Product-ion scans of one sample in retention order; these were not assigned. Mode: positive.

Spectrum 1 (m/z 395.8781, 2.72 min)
strong (>30%): 145.1372 217.1882 229.1936 203.1666 229.2519 136.1323 394.3398
medium (5-30%): 168.1509 130.1198 116.1194 156.1460 217.2250 157.1435 144.1420 120.1296 132.1349 183.1667 218.1921

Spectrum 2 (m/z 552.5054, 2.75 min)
strong (>30%): 229.2087 552.5062 211.1931 324.3047
medium (5-30%): 183.1913 86.1157 230.2121 342.3192 439.3968 230.1679 212.1984
weak (<5%): 421.3813 98.0823 184.1966 325.3086 306.2906

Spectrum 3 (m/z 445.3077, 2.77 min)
strong (>30%): 136.0941 235.1771 383.2828 229.1871 399.2589
medium (5-30%): 217.1643 245.1625 263.1755 155.1022 286.2169 384.2865 127.1036 120.0972 236.1804 86.1072 137.0980 230.1879 400.2631

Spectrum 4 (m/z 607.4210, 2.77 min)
strong (>30%): 230.1458
medium (5-30%): 136.0949 155.1027 213.1905 183.1741 365.2697 185.1900 231.1497 217.1637 213.1163 86.1076 337.2699 594.4069 245.1615
weak (<5%): 252.1693 376.2776 120.0965 133.0796

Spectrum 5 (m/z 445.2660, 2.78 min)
strong (>30%): 136.0812 383.2469 235.1559 229.1655 399.2201
medium (5-30%): 217.1428 263.1521 245.1403 155.0886 286.1903 127.0914 384.2500 120.0862 86.0995 230.1689 400.2252 236.1573 137.0844

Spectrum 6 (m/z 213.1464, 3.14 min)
strong (>30%): 213.1473
weak (<5%): 168.1595 97.0626 125.0016 182.0658 139.0701 211.1425 107.0859 135.1140 186.1062 138.0716 159.1185 185.0640 185.1632 195.1345 102.9696 190.0058 131.0603

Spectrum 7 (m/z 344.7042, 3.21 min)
strong (>30%): 221.1640 249.1591 244.1279
medium (5-30%): 147.0755 227.1086 343.1687 132.0824 115.0817 151.0849 250.1609 153.1018 137.1084 149.0732 193.1802 222.1633 229.1595 130.0494 186.0978

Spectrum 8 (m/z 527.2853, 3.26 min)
strong (>30%): 200.0700 299.1379
medium (5-30%): 271.1436 229.1547 172.0736 201.0733 300.1438 272.1432
weak (<5%): 145.0650 185.0439

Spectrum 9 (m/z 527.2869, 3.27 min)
strong (>30%): 200.0703 299.1384
medium (5-30%): 271.1431 229.1533 201.0729 172.0744 300.1394
weak (<5%): 272.1433

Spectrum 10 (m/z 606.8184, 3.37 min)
strong (>30%): 230.1129 136.0744 365.2180
medium (5-30%): 155.0802 344.1819 337.2220 583.3258 213.0852 594.3260 154.1208 245.1245 183.1491 231.1153 217.1338 345.1867 472.2411 227.1012 375.1906

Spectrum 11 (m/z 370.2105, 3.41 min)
strong (>30%): 273.1350 301.1291 229.1543 178.0606 206.0560
medium (5-30%): 183.1492 302.1320 86.0953 274.1353 211.1422 230.1592 160.0500
weak (<5%): 188.0448 132.1016 186.0984 179.0636

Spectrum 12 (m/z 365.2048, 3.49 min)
strong (>30%): 365.2066 363.1674 148.0755 242.0804
medium (5-30%): 252.1215 149.0737 337.2275 134.0568 181.0867 363.1082 167.0783 266.1481 94.0272 139.0495 317.1684 319.2062 244.1529 348.1447

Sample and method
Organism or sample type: Escherichia coli
Acquired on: maXis 4G
Study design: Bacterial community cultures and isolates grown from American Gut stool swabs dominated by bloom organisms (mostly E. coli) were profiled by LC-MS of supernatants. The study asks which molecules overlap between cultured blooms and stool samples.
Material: culture supernatant
Extract: solid-phase extraction, methanol eluate
Medium: tryptic soy broth
Study: AMG Bloom Attack
Keywords: bacteria, cultures, bloom
Repository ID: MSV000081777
